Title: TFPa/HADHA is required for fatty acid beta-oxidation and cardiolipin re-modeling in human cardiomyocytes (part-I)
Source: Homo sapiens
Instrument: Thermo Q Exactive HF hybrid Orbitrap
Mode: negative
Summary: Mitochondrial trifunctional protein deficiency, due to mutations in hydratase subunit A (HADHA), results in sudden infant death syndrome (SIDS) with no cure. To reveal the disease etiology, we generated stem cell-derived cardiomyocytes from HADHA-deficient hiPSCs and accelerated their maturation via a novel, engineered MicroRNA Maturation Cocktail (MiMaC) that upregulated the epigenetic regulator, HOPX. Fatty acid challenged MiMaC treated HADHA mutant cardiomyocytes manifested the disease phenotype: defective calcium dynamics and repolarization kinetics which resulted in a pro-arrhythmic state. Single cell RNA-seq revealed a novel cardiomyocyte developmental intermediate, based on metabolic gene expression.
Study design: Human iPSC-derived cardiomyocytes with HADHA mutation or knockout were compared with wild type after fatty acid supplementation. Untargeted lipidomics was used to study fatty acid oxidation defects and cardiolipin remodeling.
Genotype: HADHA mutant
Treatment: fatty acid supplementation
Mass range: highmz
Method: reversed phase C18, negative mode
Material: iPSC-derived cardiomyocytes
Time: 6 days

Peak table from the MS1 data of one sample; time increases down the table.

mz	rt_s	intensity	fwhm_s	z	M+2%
1371.9329	500	2.7e5	6	-	-
1397.9491	502	2.6e6	4	1	-
1499.9954	502	2.5e6	5	1	-
1419.9317	502	8.4e5	5	1	-
1521.9796	502	7.9e5	4	1	46
1400.9586	502	3.4e5	5	1	6
1502.0045	503	1.1e6	5	1	-
1399.9556	503	9.8e5	5	-	-
1461.9894	503	1.6e5	5	1	47
1474.9827	504	4.7e6	6	-	-
1477.9931	504	2.2e5	5	1	16
1577.9682	504	1.7e5	5	-	-
1527.9482	505	3.9e5	4	1	-
1504.9084	505	2.5e5	4	1	45
1513.9327	505	1.6e5	4	1	48
1508.9371	505	1.3e5	4	1	44
1445.9464	505	3.8e6	4	1	-
1427.9783	505	5.5e5	5	1	10
1467.9276	505	1.8e5	4	-	-
1503.9051	505	2.8e5	4	-	-
1423.9655	506	1.5e7	6	-	-
1425.9719	506	6.5e6	5	1	-
1424.9688	506	1.3e7	5	-	-
1449.9802	509	1.0e8	4	1	43
1472.9646	509	1.3e7	6	1	-
1449.7666	509	7.4e5	4	1	41
1547.9467	509	6.8e5	5	1	-
1450.1943	509	6.7e5	4	1	35
1540.9548	509	3.9e5	7	-	-
1550.9004	509	3.2e5	4	1	-
1468.9525	509	2.5e5	4	2	-
1449.7044	509	2.3e5	4	-	-
1487.9213	509	2.2e5	5	-	-
1526.0084	509	2.1e5	4	1	23
1470.4612	509	1.9e5	5	-	-
1455.9916	510	2.5e5	4	-	-
1450.2564	510	2.3e5	4	-	-
1471.9612	511	1.4e7	6	-	-
1553.9660	511	1.1e6	6	1	-
1539.9450	511	4.2e5	6	-	-
